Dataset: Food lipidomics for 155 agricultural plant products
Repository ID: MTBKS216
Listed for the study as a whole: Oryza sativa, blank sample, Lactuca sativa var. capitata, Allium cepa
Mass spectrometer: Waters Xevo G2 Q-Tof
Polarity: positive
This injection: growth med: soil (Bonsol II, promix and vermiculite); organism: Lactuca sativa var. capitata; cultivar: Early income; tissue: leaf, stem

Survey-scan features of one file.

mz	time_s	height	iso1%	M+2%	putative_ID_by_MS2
587.572	400	3.1e3	-	-
738.695	400	2.9e3	52	-
605.586	400	8.3e3	51	13
587.577	400	2.8e3	-	-
535.507	401	8.6e3	41	9
872.713	401	3.8e3	-	-
552.533	401	2.9e3	-	-
886.747	401	3.5e3	-	-
1026.820	401	2.8e3	57	24
887.747	402	1.8e3	-	-
552.535	403	2.8e3	-	-
581.580	404	2.1e3	46	-
690.507	404	1.7e3	-	-
581.590	404	1.7e3	-	-
870.701	404	2.3e3	-	-
535.430	407	2.9e3	-	-
872.722	407	1.7e3	-	-
536.435	407	1.6e3	-	-
1052.834	408	5.3e3	62	23
758.569	409	2.1e3	-	-
872.710	409	1.7e3	-	-
894.541	410	2.9e3	52	20
873.581	410	2.7e3	33	-
892.540	410	2.4e3	-	-
907.522	410	2.1e3	29	-
906.260	412	3.3e4	91	78
947.283	412	3.3e3	95	83
1034.826	412	3.2e3	76	28
864.630	414	1.3e4	67	29
581.585	416	2.9e3	48	-
580.464	419	2.7e3	-	-
722.667	421	4.2e3	41	22
857.523	422	8.6e3	41	14
855.521	422	7.3e3	66	-
1464.998	422	1.7e3	-	-
766.650	422	2.8e4	59	17
748.615	423	5.0e3	-	-
749.621	423	4.3e3	51	-
595.495	424	2.0e3	-	-
1010.829	424	3.5e3	62	23
941.644	424	2.0e3	80	-
535.547	425	1.9e3	46	-
812.655	426	4.5e4	61	21
795.628	426	8.5e3	52	18
853.682	426	8.1e3	80	-
197.081	426	5.4e3	-	-
901.530	426	3.6e3	52	83
698.587	426	3.0e3	69	10
840.688	426	1.7e3	-	-
545.529	428	2.9e3	41	13
768.665	428	9.1e3	59	16
751.636	428	2.4e3	39	-
750.632	428	2.2e3	-	-
1036.840	428	2.2e3	41	-
860.531	428	2.0e3	-	-
859.538	429	3.0e3	-	-
890.725	430	2.1e4	66	19
932.762	430	2.4e3	30	10
931.757	430	2.3e3	-	-
858.541	430	2.0e3	-	-
580.566	432	2.8e3	42	-
563.540	433	9.4e3	42	-
535.429	433	1.3e4	-	-
594.480	433	5.3e3	54	15
981.281	437	3.0e4	92	57
980.280	437	3.0e4	-	-
1025.293	437	1.8e3	45	-
1021.304	437	3.8e3	87	80
872.583	438	2.4e3	-	-
866.721	440	3.4e3	54	25
872.575	441	2.6e3	28	-
816.710	445	1.9e3	47	11
892.740	445	1.0e5	65	23	TG 54:8, C57H94O6 [M+NH4]+
914.784	445	2.0e3	48	-
933.767	446	9.1e3	91	-
578.590	446	3.1e3	-	-
928.801	449	2.4e3	68	23
665.646	450	1.6e3	40	-
714.508	451	2.4e3	-	-
843.723	451	2.0e3	-	-
916.798	452	7.8e3	60	36
829.708	452	1.7e3	-	-
994.867	452	1.9e3	66	15
690.511	454	1.9e3	-	-
445.376	454	1.7e3	-	-
1008.847	454	1.9e3	-	-
551.423	454	1.7e3	-	-
537.444	455	7.9e4	39	8
536.437	455	7.6e4	-	-
535.430	455	1.6e4	-	-
444.377	455	1.9e3	-	-
581.436	456	1.5e4	41	8
553.441	456	6.9e3	49	-
868.741	459	2.2e4	62	20	TG 52:6, C55H94O6 [M+NH4]+
654.622	459	2.5e3	-	-
792.712	459	2.0e3	-	-
1054.303	460	2.5e4	105	105
1095.327	460	4.4e3	-	-
1097.328	460	4.4e3	-	-
894.757	462	1.6e5	67	22
